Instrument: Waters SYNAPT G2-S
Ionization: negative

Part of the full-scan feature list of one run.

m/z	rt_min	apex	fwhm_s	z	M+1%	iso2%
252.041	13.31	1.2e3	3	-	-	-
222.979	13.31	1.1e3	3	-	-	-
125.024	13.31	1.1e3	3	-	-	-
395.003	13.31	1.1e3	3	-	-	-
217.988	13.31	1.1e3	3	-	-	-
369.022	13.31	1.1e3	3	-	-	-
456.943	13.31	1.0e3	3	-	-	-
179.882	13.31	1.0e3	3	-	-	-
176.012	13.31	9.2e2	3	-	-	-
343.022	13.31	9.1e2	3	-	-	-
119.050	13.31	8.9e2	3	-	-	-
222.996	13.31	7.5e2	3	-	-	-
434.941	13.31	7.5e2	3	-	-	-
135.970	13.31	7.4e2	5	-	-	-
529.060	13.31	6.5e2	5	-	-	-
139.039	13.31	6.3e2	3	-	-	-
188.985	13.31	6.2e2	4	-	-	-
466.911	13.31	6.1e2	6	-	-	-
468.925	13.31	5.8e2	6	-	-	-
338.905	13.31	5.7e2	3	-	-	-
450.914	13.31	5.6e2	3	-	-	-
442.945	13.31	5.4e2	3	-	-	-
432.039	13.31	5.4e2	3	-	-	-
541.022	13.31	5.1e2	5	-	-	-
203.972	13.31	4.8e2	3	-	-	-
444.947	13.31	4.4e2	5	-	-	-
202.964	13.31	4.2e2	3	-	-	-
137.024	13.31	3.5e2	6	-	-	-
483.266	13.31	3.2e2	11	-	-	-
153.019	13.31	2.7e2	7	-	-	-
179.034	13.31	2.6e2	6	-	-	-
557.016	13.31	2.4e2	6	-	-	-
280.972	13.33	1.1e3	6	-	-	-
283.984	13.33	6.5e2	3	-	-	-
571.280	13.33	6.3e2	9	-	-	-
204.029	13.33	4.3e2	4	-	-	-
499.168	13.33	4.0e2	4	-	-	-
180.972	13.34	2.0e3	4	-	-	-
452.918	13.34	1.2e3	6	-	-	-
599.311	13.34	6.0e2	4	-	-	-
595.281	13.34	3.7e2	6	-	-	-
130.965	13.39	4.5e3	13	-	-	-
322.884	13.39	2.5e3	4	-	-	-
232.890	13.39	1.3e3	4	-	-	-
324.879	13.39	6.9e2	4	-	-	-
288.933	13.39	6.3e2	4	-	-	-
146.960	13.41	1.3e3	10	-	-	-
212.982	13.41	3.7e2	13	-	-	-
310.866	13.42	5.4e2	14	-	-	-
955.433	13.42	4.3e2	7	-	-	-
102.971	13.42	2.8e2	10	-	-	-
500.217	13.44	2.7e2	10	-	-	-
525.026	13.46	1.2e3	10	-	-	-
116.928	13.47	7.4e2	11	-	-	-
200.879	13.47	4.5e2	3	-	-	-
541.020	13.47	4.4e2	13	-	-	-
529.058	13.49	5.4e2	8	-	-	-
320.931	13.49	5.3e2	7	-	-	-
164.926	13.49	4.8e2	14	-	-	-
199.005	13.49	2.6e2	9	-	-	-
218.995	13.51	1.1e3	8	-	-	-
200.994	13.51	1.1e3	6	-	-	-
207.993	13.51	1.0e3	8	-	-	-
248.898	13.51	5.2e2	10	-	-	-
337.034	13.51	5.0e2	6	-	-	-
320.034	13.51	4.2e2	9	-	-	-
215.992	13.51	3.3e2	11	-	-	-
321.040	13.53	2.5e3	7	1	16	-
422.977	13.53	1.2e3	7	-	-	-
204.979	13.53	7.9e2	5	-	-	-
400.995	13.53	5.1e2	8	-	-	-
320.031	13.53	4.6e2	7	-	-	-
215.001	13.53	4.1e2	9	-	-	-
160.017	13.53	4.1e2	7	-	-	-
228.008	13.53	3.1e2	5	-	-	-
438.973	13.53	2.9e2	10	-	-	-
336.026	13.53	2.8e2	6	-	-	-
411.973	13.54	8.8e2	21	1	27	-
353.031	13.54	3.5e2	7	-	-	-
529.050	13.54	2.8e2	7	-	-	-
215.988	13.54	2.7e2	7	-	-	-
160.841	13.57	8.7e2	5	-	-	-
210.894	13.57	2.7e2	5	-	-	-
173.998	13.57	2.6e2	8	-	-	-
186.855	13.59	8.6e2	8	-	-	-
180.923	13.59	7.0e2	16	-	-	-
188.853	13.59	4.0e2	7	-	-	-
184.876	13.59	2.9e2	11	-	-	-
316.811	13.59	2.8e2	6	-	-	-
276.894	13.61	3.4e2	19	-	-	-
348.997	13.61	2.7e2	10	-	-	-
150.915	13.62	8.5e2	14	-	-	-
136.922	13.62	3.3e2	25	-	-	-
194.904	13.64	8.3e2	20	-	-	-
166.909	13.64	2.8e2	11	-	-	-
154.896	13.64	2.8e2	11	-	-	-
171.957	13.64	2.4e2	13	-	-	-
320.883	13.66	1.0e3	14	-	-	-
182.920	13.66	5.2e2	26	-	-	-
294.827	13.66	3.4e2	12	-	-	-
346.789	13.66	3.2e2	16	-	-	-
228.977	13.67	9.8e2	8	-	-	-
102.948	13.67	8.8e2	17	-	-	-
264.870	13.67	4.8e2	26	-	-	-
338.855	13.67	3.0e2	13	-	-	-
344.810	13.67	2.6e2	4	-	-	-
190.927	13.69	2.2e3	11	-	-	-
146.938	13.69	1.5e3	16	-	-	-
228.978	13.69	8.8e2	19	-	-	-
326.839	13.69	7.6e2	17	-	-	-
150.899	13.69	3.7e2	19	-	-	-
262.855	13.69	3.2e2	12	-	-	-
414.739	13.69	2.9e2	11	-	-	-
410.791	13.69	2.5e2	8	-	-	-
180.972	13.69	2.4e2	7	-	-	-
342.812	13.71	1.8e3	15	-	-	-
336.855	13.71	9.8e2	13	-	-	-
298.822	13.71	9.7e2	15	-	-	-
340.832	13.71	5.5e2	15	-	-	-
240.910	13.71	4.4e2	10	-	-	-
466.808	13.71	3.9e2	7	-	-	-
194.889	13.71	3.0e2	8	-	-	-
148.900	13.71	2.9e2	15	-	-	-
408.785	13.71	2.7e2	10	-	-	-
228.954	13.71	2.7e2	10	-	-	-
562.683	13.73	4.5e2	7	-	-	-
410.799	13.73	2.6e2	15	-	-	-
303.857	13.76	2.6e2	9	-	-	-
217.859	13.76	2.5e2	11	-	-	-
153.894	13.76	2.5e2	19	-	-	-
484.741	13.76	2.4e2	18	-	-	-
193.883	13.76	2.4e2	24	-	-	-
307.853	13.77	4.7e2	10	-	-	-
230.976	13.77	3.7e2	15	-	-	-
631.173	13.77	3.1e2	10	-	-	-
343.814	13.77	2.6e2	7	-	-	-
196.884	13.79	2.9e3	21	-	-	-
416.754	13.79	5.5e2	16	-	-	-
414.773	13.79	3.3e2	8	-	-	-
198.879	13.79	3.2e2	12	-	-	-
343.913	13.79	3.2e2	10	-	-	-
154.894	13.81	5.0e2	20	-	-	-
494.696	13.81	3.3e2	7	-	-	-
304.778	13.81	2.8e2	15	-	-	-
263.865	13.81	2.7e2	16	-	-	-
168.889	13.82	2.8e3	23	-	-	-
348.767	13.82	9.2e2	18	1	19	28
340.817	13.82	3.9e2	14	-	-	-
320.773	13.82	3.7e2	14	-	-	-
282.850	13.82	3.6e2	9	-	-	-
166.893	13.82	3.5e2	16	-	-	-
478.720	13.82	2.3e2	15	-	-	-
250.844	13.84	6.1e2	23	-	-	-
286.800	13.84	4.3e2	15	-	-	-
422.709	13.84	2.8e2	9	-	-	-
269.826	13.84	2.4e2	6	-	-	-
400.728	13.86	6.4e2	11	-	-	-
332.796	13.86	6.4e2	24	-	-	-
248.845	13.88	3.0e3	31	-	-	-
170.888	13.88	4.3e2	9	-	-	-
234.910	13.88	3.6e2	19	-	-	-
320.885	13.88	3.3e2	7	-	-	-
393.765	13.88	3.0e2	13	-	-	-
101.940	13.88	3.0e2	27	-	-	-
270.826	13.89	2.8e3	34	-	-	-
272.825	13.89	7.7e2	21	-	-	-
344.813	13.89	3.7e2	17	-	-	-
252.841	13.89	2.8e2	17	-	-	-
268.830	13.89	2.8e2	23	-	-	-
422.711	13.89	2.8e2	11	-	-	-
243.843	13.89	2.6e2	32	-	-	-
145.930	13.91	7.1e2	25	-	-	-
235.925	13.91	3.2e2	8	-	-	-
246.850	13.91	2.6e2	27	-	-	-
338.812	13.94	3.6e2	16	-	-	-
239.901	13.94	2.4e2	18	-	-	-
498.694	13.94	2.4e2	16	-	-	-
241.881	13.97	8.3e2	45	-	-	-
384.757	13.97	4.3e2	17	-	-	-
520.674	13.97	3.2e2	14	-	-	-
271.832	13.97	2.8e2	13	-	-	-
519.669	13.99	2.9e2	16	-	-	-
347.812	13.99	2.7e2	15	-	-	-
445.724	13.99	2.6e2	15	-	-	-
370.792	14.01	3.3e2	6	-	-	-
249.834	14.04	4.9e2	36	-	-	-
218.907	14.04	4.1e2	9	-	-	-
167.882	14.04	3.2e2	24	-	-	-
466.763	14.04	3.2e2	6	-	-	-
224.901	14.04	2.5e2	5	-	-	-
466.756	14.06	3.5e2	48	-	-	-
136.922	14.06	2.6e2	18	-	-	-
197.891	14.08	4.8e2	39	-	-	-
174.936	14.08	3.2e2	15	-	-	-
179.882	14.08	2.5e2	22	-	-	-
346.810	14.09	2.0e3	38	-	-	-
309.867	14.09	2.4e2	8	-	-	-
152.917	14.14	5.7e2	26	-	-	-
348.808	14.14	5.5e2	20	-	-	-
429.752	14.14	3.0e2	6	-	-	-
365.802	14.16	3.4e2	3	-	-	-
497.686	14.16	2.4e2	7	-	-	-
245.842	14.17	4.6e2	13	-	-	-
358.835	14.17	2.5e2	5	-	-	-
151.886	14.19	3.5e2	15	-	-	-
509.712	14.19	2.4e2	5	-	-	-
488.739	14.21	3.0e2	48	-	-	-
377.794	14.21	2.4e2	11	-	-	-
368.792	14.22	1.2e3	31	-	-	-
218.883	14.22	2.3e2	10	-	-	-
519.666	14.24	3.1e2	12	-	-	-
390.772	14.26	3.4e2	31	-	-	-
374.801	14.26	2.4e2	31	-	-	-
348.811	14.28	4.5e2	10	-	-	-
503.696	14.28	3.0e2	29	-	-	-
347.805	14.28	2.4e2	18	-	-	-
332.835	14.34	4.8e2	28	-	-	-
170.888	14.34	2.8e2	14	-	-	-
348.807	14.39	3.9e2	12	-	-	-
374.805	14.39	3.8e2	12	-	-	-
250.844	14.46	3.5e2	24	-	-	-
218.884	14.49	2.6e2	17	-	-	-
234.869	14.56	3.2e2	22	-	-	-
450.786	14.57	5.9e2	40	-	-	-
322.840	14.69	2.8e2	15	-	-	-
368.785	14.72	2.7e2	12	-	-	-
487.733	14.74	2.4e2	13	-	-	-
226.917	14.89	3.2e2	14	-	-	-
354.820	14.90	2.3e2	6	-	-	-
